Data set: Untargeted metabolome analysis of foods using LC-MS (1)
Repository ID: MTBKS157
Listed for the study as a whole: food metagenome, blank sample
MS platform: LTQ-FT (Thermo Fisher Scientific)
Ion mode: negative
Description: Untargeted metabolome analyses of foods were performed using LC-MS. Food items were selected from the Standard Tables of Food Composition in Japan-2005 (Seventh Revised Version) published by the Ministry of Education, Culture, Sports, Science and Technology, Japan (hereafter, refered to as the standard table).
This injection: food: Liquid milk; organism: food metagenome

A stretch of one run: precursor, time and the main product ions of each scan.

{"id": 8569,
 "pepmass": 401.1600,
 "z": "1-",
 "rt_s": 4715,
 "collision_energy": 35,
 "peakList": [[321.2424, 100]]}

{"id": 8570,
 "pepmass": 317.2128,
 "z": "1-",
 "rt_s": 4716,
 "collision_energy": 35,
 "peakList": [[299.2548, 100]]}

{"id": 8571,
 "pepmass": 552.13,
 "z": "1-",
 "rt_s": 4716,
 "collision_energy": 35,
 "peakList": [[179.8931, 3], [203.8843, 19], [219.9828, 17], [221.8866, 71], [294.9723, 6], [299.3009, 4], [322.7477, 2], [341.2122, 6], [342.2659, 7], [360.1338, 3], [375.1115, 4], [394.7416, 3], [422.1558, 2], [454.1315, 5], [455.4207, 10], [456.3121, 100], [461.1271, 9], [464.1000, 3], [483.8422, 2], [488.2231, 3], [489.3709, 6], [491.2599, 19], [495.4774, 3], [502.5837, 10], [505.9672, 6], [509.1104, 4], [514.0901, 31], [515.2624, 20], [516.2517, 88], [533.7598, 16], [534.4008, 4], [537.5015, 3], [548.0413, 3]]}

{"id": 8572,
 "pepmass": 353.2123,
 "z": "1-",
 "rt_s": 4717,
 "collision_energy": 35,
 "peakList": [[152.9903, 4], [183.7764, 2], [257.1628, 3], [263.2447, 2], [281.1700, 2], [309.3008, 6], [316.1174, 2], [317.0016, 4], [324.8923, 2], [335.3136, 100], [336.1459, 5], [337.2948, 30]]}

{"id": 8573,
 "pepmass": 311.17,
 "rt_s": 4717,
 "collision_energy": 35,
 "peakList": [[169.9452, 4], [182.9623, 93], [183.9049, 25], [185.0359, 5], [196.9704, 9], [198.0780, 2], [198.9438, 2], [212.1687, 3], [239.2823, 5], [243.0323, 3], [247.2820, 3], [249.2972, 14], [267.2383, 24], [275.0768, 3], [283.3155, 8], [293.2010, 100], [294.2049, 3], [295.2262, 3]]}

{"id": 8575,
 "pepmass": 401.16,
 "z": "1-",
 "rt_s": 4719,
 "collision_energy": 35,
 "peakList": [[321.3368, 100]]}

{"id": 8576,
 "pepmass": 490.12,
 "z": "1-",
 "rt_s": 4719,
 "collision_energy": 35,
 "peakList": [[452.4201, 7], [454.1832, 100]]}

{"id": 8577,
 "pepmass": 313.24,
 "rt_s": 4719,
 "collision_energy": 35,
 "peakList": [[171.1292, 15], [183.0428, 5], [185.0912, 6], [198.2394, 2], [201.1565, 55], [225.0664, 3], [227.0403, 2], [239.2408, 3], [251.2987, 12], [253.2058, 9], [255.3141, 7], [267.2755, 4], [268.2335, 4], [269.1984, 19], [277.2217, 19], [295.2988, 100], [296.0670, 4], [297.1877, 2]]}

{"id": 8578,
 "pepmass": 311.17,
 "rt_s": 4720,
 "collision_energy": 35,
 "peakList": [[99.0161, 2], [169.9584, 11], [182.9720, 78], [184.0680, 15], [184.8720, 3], [191.1174, 3], [197.0707, 14], [198.0398, 5], [211.2236, 3], [226.1130, 3], [239.2495, 5], [243.1784, 2], [247.2127, 6], [248.2165, 2], [249.2543, 10], [253.1708, 6], [255.2700, 2], [265.0939, 2], [267.2720, 19], [269.1839, 2], [275.3015, 4], [283.1672, 3], [293.3192, 100]]}

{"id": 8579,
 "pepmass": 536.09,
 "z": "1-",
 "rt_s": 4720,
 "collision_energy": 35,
 "peakList": [[179.8774, 4], [219.8501, 3], [220.8988, 11], [226.7621, 6], [229.1653, 4], [230.0667, 7], [244.0721, 7], [244.9221, 7], [247.9748, 4], [252.1662, 16], [258.8679, 3], [271.0743, 10], [271.9367, 7], [279.9521, 21], [299.9318, 8], [313.9127, 6], [328.0994, 4], [386.1957, 4], [393.1071, 4], [412.3214, 10], [447.8928, 6], [449.2819, 6], [450.3370, 17], [460.3921, 6], [464.3644, 12], [467.4533, 4], [474.4392, 4], [482.1596, 12], [491.8099, 3], [496.5740, 21], [497.2028, 15], [498.1968, 26], [499.6618, 51], [500.3107, 100], [518.2732, 5], [533.2021, 5]]}

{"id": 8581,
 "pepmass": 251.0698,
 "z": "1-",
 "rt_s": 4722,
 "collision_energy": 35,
 "peakList": [[109.1225, 3], [110.9523, 7], [163.1089, 4], [177.0420, 5], [179.2065, 5], [182.9159, 4], [193.0374, 19], [194.1494, 4], [195.2094, 14], [205.1767, 6], [205.9480, 8], [207.1608, 72], [208.0071, 39], [209.1718, 18], [209.8594, 3], [212.8828, 3], [214.8840, 100], [215.9992, 3], [221.2082, 8], [222.1212, 20], [223.0549, 55], [233.1254, 29], [236.2559, 3]]}

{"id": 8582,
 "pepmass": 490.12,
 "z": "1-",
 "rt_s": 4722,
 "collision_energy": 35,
 "peakList": [[454.2277, 100]]}

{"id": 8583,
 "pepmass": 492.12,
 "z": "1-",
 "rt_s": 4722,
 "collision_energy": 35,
 "peakList": [[445.4749, 3], [454.3173, 43], [455.3471, 18], [456.3112, 100], [457.1662, 5], [474.4368, 3], [477.2552, 2]]}

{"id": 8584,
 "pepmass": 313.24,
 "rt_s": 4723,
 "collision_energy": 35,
 "peakList": [[121.0884, 3], [132.9269, 4], [139.1598, 2], [171.1075, 23], [183.0234, 3], [185.0548, 6], [197.1587, 5], [199.1539, 3], [201.0911, 78], [211.1568, 4], [229.0502, 4], [233.9610, 3], [251.1766, 6], [253.2265, 12], [255.2725, 6], [277.2969, 30], [278.1605, 3], [293.2961, 8], [295.2291, 100], [296.2799, 4], [297.3323, 5]]}

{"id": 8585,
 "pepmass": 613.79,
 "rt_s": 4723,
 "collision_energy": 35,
 "peakList": [[209.1433, 6], [244.8371, 18], [265.2231, 7], [280.0266, 20], [299.3079, 9], [357.2530, 25], [363.2530, 22], [467.3649, 15], [482.0063, 22], [485.1533, 26], [491.3128, 14], [499.1782, 12], [514.8054, 14], [527.2794, 11], [556.7455, 5], [563.5588, 11], [567.3419, 39], [569.3629, 100], [570.0880, 59], [571.4905, 8], [574.8654, 48], [576.1996, 25], [577.2529, 28], [578.3152, 65], [595.0862, 9], [596.0464, 15]]}

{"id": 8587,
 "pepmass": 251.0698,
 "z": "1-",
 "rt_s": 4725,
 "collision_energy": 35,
 "peakList": [[82.9585, 3], [96.8832, 4], [125.0453, 7], [128.1620, 8], [136.9921, 3], [149.1852, 8], [160.8032, 19], [167.1045, 12], [175.2011, 6], [178.9732, 6], [187.1635, 12], [191.1641, 5], [193.2414, 9], [194.8685, 33], [205.2526, 7], [205.8794, 3], [207.0064, 43], [208.0996, 17], [209.2029, 52], [214.9567, 100], [221.1339, 4], [222.1573, 22], [223.0536, 61], [224.0513, 6], [231.1912, 4], [233.0489, 33], [233.8918, 3], [234.9965, 8]]}

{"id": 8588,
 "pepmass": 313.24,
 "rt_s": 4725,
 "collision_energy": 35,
 "peakList": [[155.0576, 4], [164.8992, 3], [171.1603, 29], [183.2187, 6], [185.1012, 5], [197.1843, 3], [199.1808, 4], [201.1349, 100], [251.2360, 10], [253.1992, 4], [255.0965, 6], [267.2674, 7], [269.2500, 14], [277.3388, 35], [293.3669, 9], [295.2311, 82], [295.8841, 5]]}

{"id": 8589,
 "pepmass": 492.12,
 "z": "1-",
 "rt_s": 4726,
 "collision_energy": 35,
 "peakList": [[406.2866, 2], [423.8188, 2], [454.2965, 71], [455.2821, 22], [456.2230, 100], [473.3691, 2], [474.2375, 3]]}

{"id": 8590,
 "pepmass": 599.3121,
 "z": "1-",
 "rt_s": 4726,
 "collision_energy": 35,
 "peakList": [[241.1187, 25], [248.9316, 8], [341.3126, 3], [419.3921, 31], [429.4913, 3], [437.3859, 21], [459.4706, 2], [479.5530, 5], [545.1631, 11], [561.2244, 5], [563.8077, 6], [578.9903, 3], [581.2944, 100], [582.0179, 3], [590.0831, 3]]}

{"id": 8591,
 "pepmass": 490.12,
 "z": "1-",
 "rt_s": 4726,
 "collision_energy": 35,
 "peakList": [[452.2346, 5], [454.2076, 100], [455.1669, 4]]}

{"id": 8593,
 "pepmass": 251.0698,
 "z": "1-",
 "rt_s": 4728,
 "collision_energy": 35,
 "peakList": [[96.9106, 6], [106.0141, 2], [111.1157, 4], [117.0685, 4], [136.9529, 4], [150.1623, 7], [153.0207, 4], [154.9688, 6], [156.0370, 4], [165.1245, 7], [176.8634, 2], [181.1769, 3], [183.2359, 12], [191.1354, 12], [193.1800, 4], [193.9639, 11], [194.8073, 9], [205.0195, 18], [207.0136, 24], [208.1135, 18], [210.0453, 3], [212.8008, 3], [214.8254, 100], [221.9013, 8], [223.1728, 20], [224.1381, 29], [224.9982, 2], [233.1933, 37], [235.1096, 13]]}

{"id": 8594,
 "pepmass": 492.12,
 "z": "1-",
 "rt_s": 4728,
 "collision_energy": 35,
 "peakList": [[336.0337, 2], [336.6847, 3], [407.1225, 4], [445.3640, 6], [446.3160, 2], [454.1586, 71], [455.6848, 67], [456.3310, 100], [457.2303, 3], [474.1745, 5]]}

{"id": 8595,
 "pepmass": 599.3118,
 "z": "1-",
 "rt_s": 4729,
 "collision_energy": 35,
 "peakList": [[241.1107, 27], [263.0990, 3], [283.2704, 23], [307.2941, 3], [315.1140, 6], [343.1331, 2], [383.1313, 3], [419.4718, 45], [437.4351, 8], [469.3838, 3], [477.8658, 3], [479.3746, 11], [502.9354, 8], [523.2469, 5], [555.2382, 6], [557.5270, 4], [563.6076, 10], [580.5089, 3], [581.3273, 100], [582.4985, 3]]}

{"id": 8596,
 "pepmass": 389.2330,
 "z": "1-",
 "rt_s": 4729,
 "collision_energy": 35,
 "peakList": [[132.8647, 3], [134.9970, 4], [143.1642, 3], [157.0641, 22], [171.1728, 9], [173.1286, 5], [187.0995, 8], [199.1377, 4], [201.2212, 3], [204.9107, 7], [211.1516, 5], [213.1196, 3], [215.2482, 9], [219.0058, 13], [227.1795, 3], [233.1784, 56], [243.2458, 5], [245.1718, 5], [261.2751, 3], [275.2475, 18], [289.2701, 54], [303.1455, 9], [315.3648, 5], [329.2649, 14], [331.1328, 3], [343.1587, 27], [345.1042, 6], [346.3711, 4], [346.9969, 5], [347.9016, 3], [353.2771, 13], [355.3678, 4], [370.7646, 7], [371.4176, 100], [372.2208, 7], [374.2156, 4]]}

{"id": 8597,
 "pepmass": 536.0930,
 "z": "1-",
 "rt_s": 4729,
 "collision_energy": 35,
 "peakList": [[160.9543, 8], [240.9771, 6], [244.1236, 18], [246.9543, 7], [257.7644, 12], [267.0026, 15], [279.8107, 24], [283.0436, 8], [285.9800, 6], [286.8703, 13], [330.2328, 17], [355.1976, 8], [400.3109, 17], [413.0615, 9], [420.4571, 14], [428.0701, 22], [446.3764, 18], [448.2729, 34], [454.7891, 6], [455.4456, 6], [462.2475, 15], [463.9431, 21], [467.2469, 6], [470.3316, 8], [471.3319, 10], [478.3507, 7], [482.4843, 20], [489.5704, 13], [491.8115, 15], [498.1080, 96], [499.2305, 12], [500.0812, 100], [516.2276, 15], [517.5484, 19], [518.4183, 60], [525.8824, 10]]}

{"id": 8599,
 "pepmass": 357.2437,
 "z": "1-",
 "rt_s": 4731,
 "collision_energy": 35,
 "peakList": [[215.2622, 2], [257.2489, 3], [271.1472, 4], [285.2481, 4], [299.1210, 4], [311.2139, 3], [313.2285, 3], [322.1910, 3], [323.3103, 7], [339.2809, 100], [341.3069, 17]]}

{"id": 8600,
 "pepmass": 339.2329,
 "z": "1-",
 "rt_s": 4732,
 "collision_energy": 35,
 "peakList": [[159.1194, 2], [182.9572, 21], [183.9836, 3], [197.1254, 4], [271.2291, 3], [291.1585, 2], [294.8605, 4], [296.1601, 2], [321.2781, 100], [322.0498, 5], [323.2290, 16]]}

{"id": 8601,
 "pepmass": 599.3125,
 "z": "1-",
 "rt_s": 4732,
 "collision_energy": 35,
 "peakList": [[241.1550, 7], [401.8991, 3], [419.2687, 57], [427.3377, 3], [429.3555, 2], [437.3574, 19], [447.2181, 3], [453.2308, 4], [479.1327, 6], [503.0809, 5], [513.0005, 4], [525.8613, 2], [531.0809, 4], [561.0152, 2], [562.8022, 4], [581.3257, 100], [582.4564, 2], [585.5698, 3]]}

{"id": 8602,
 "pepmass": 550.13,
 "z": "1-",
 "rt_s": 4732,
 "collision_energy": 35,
 "peakList": [[201.8822, 25], [219.9109, 100], [228.9284, 3], [261.1798, 2], [306.2469, 13], [316.2684, 3], [322.1430, 2], [370.4077, 4], [379.0049, 6], [399.1455, 5], [405.2014, 6], [440.1135, 3], [453.6750, 4], [454.3502, 100], [460.2119, 3], [467.7473, 3], [489.2946, 2], [491.8196, 3], [504.2723, 4], [505.1805, 5], [512.1562, 9], [514.0605, 69], [515.1877, 3], [531.2217, 22], [532.3527, 4], [535.3088, 4]]}

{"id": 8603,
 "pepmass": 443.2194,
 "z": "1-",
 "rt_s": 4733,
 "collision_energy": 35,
 "peakList": [[131.1634, 2], [168.9131, 7], [184.8790, 8], [195.1206, 3], [204.9532, 3], [224.2681, 4], [225.2846, 7], [253.1739, 3], [255.0972, 6], [259.1896, 3], [268.9420, 2], [287.0891, 4], [300.8901, 3], [313.2192, 6], [323.1241, 3], [335.3012, 10], [339.0366, 9], [353.3464, 8], [355.3348, 5], [359.2695, 2], [359.9992, 4], [363.2732, 4], [364.2440, 8], [375.9198, 2], [380.9556, 5], [383.2927, 7], [388.6809, 3], [397.0812, 13], [399.2519, 5], [401.0627, 6], [406.1102, 83], [407.2566, 100], [408.3065, 45], [425.1643, 17], [426.1297, 7], [427.4695, 5]]}

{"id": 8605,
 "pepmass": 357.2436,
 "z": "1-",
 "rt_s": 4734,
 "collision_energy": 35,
 "peakList": [[263.2507, 2], [271.1698, 4], [285.2259, 4], [297.1471, 2], [299.1319, 5], [311.2209, 3], [313.2214, 3], [315.2859, 2], [321.1251, 3], [323.3315, 13], [339.3642, 100], [341.3042, 15]]}

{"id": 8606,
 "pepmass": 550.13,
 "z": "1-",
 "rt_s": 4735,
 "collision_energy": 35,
 "peakList": [[201.7824, 16], [219.9454, 82], [251.0630, 3], [272.0757, 3], [306.2632, 11], [428.1986, 4], [454.1586, 100], [460.0751, 7], [465.4258, 3], [476.3536, 17], [482.4894, 3], [489.1475, 3], [496.2603, 2], [512.2148, 7], [514.1598, 30], [532.1513, 4]]}

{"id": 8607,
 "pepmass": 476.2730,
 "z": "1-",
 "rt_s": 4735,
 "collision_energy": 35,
 "peakList": [[279.2621, 100], [440.2400, 2]]}

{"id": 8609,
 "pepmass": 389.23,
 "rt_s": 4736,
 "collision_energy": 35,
 "peakList": [[143.1105, 10], [157.1268, 8], [159.0590, 3], [173.0041, 6], [176.9690, 4], [185.1485, 10], [186.9225, 7], [190.9951, 18], [205.1727, 18], [215.0549, 6], [218.7783, 11], [229.0764, 5], [233.1244, 39], [247.2845, 4], [264.2003, 6], [276.0590, 3], [283.1714, 4], [289.2897, 38], [290.8304, 3], [294.0630, 2], [295.3505, 5], [303.3109, 15], [304.9229, 4], [313.2729, 3], [327.1551, 6], [329.2686, 12], [335.2376, 4], [339.2627, 3], [343.3017, 4], [345.2544, 4], [346.8818, 7], [353.2217, 16], [355.2116, 10], [371.2023, 100], [372.2737, 13], [373.4054, 8]]}

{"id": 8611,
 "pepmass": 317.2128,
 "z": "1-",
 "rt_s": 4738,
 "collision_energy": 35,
 "peakList": [[299.2466, 100], [301.2117, 3]]}

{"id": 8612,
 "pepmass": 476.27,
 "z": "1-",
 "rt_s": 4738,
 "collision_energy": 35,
 "peakList": [[279.2221, 100], [458.0137, 2]]}

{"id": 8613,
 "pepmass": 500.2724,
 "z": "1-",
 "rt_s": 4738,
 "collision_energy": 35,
 "peakList": [[259.1810, 2], [303.3582, 100], [446.2796, 2], [454.1543, 3], [462.2277, 5], [464.0365, 8]]}

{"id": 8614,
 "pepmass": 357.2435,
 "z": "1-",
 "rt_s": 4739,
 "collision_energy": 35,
 "peakList": [[243.0515, 2], [257.2830, 2], [271.1281, 4], [283.0860, 2], [285.2576, 4], [311.1244, 5], [313.1425, 6], [313.9544, 2], [315.3060, 3], [321.2832, 2], [338.6819, 11], [339.2898, 100], [341.2432, 25]]}

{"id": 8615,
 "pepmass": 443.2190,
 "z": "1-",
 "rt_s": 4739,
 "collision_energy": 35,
 "peakList": [[187.0348, 3], [227.2860, 3], [246.0023, 6], [249.0491, 8], [259.1138, 3], [267.0302, 4], [277.2028, 8], [285.2483, 5], [293.0738, 5], [295.0793, 3], [312.3641, 3], [324.1650, 6], [327.1839, 3], [339.1846, 17], [339.9352, 10], [342.2286, 8], [349.6678, 6], [353.3736, 21], [359.1307, 5], [363.6530, 6], [371.0685, 8], [380.4514, 12], [386.2760, 8], [387.3966, 20], [388.3371, 15], [389.3715, 11], [397.1184, 40], [398.2282, 8], [399.1603, 6], [406.2488, 80], [407.2005, 100], [408.1301, 93], [414.3756, 6], [415.3645, 7], [424.8075, 16], [425.4822, 7]]}

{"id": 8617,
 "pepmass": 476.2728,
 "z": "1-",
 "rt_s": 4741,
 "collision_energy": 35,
 "peakList": [[279.2512, 100]]}
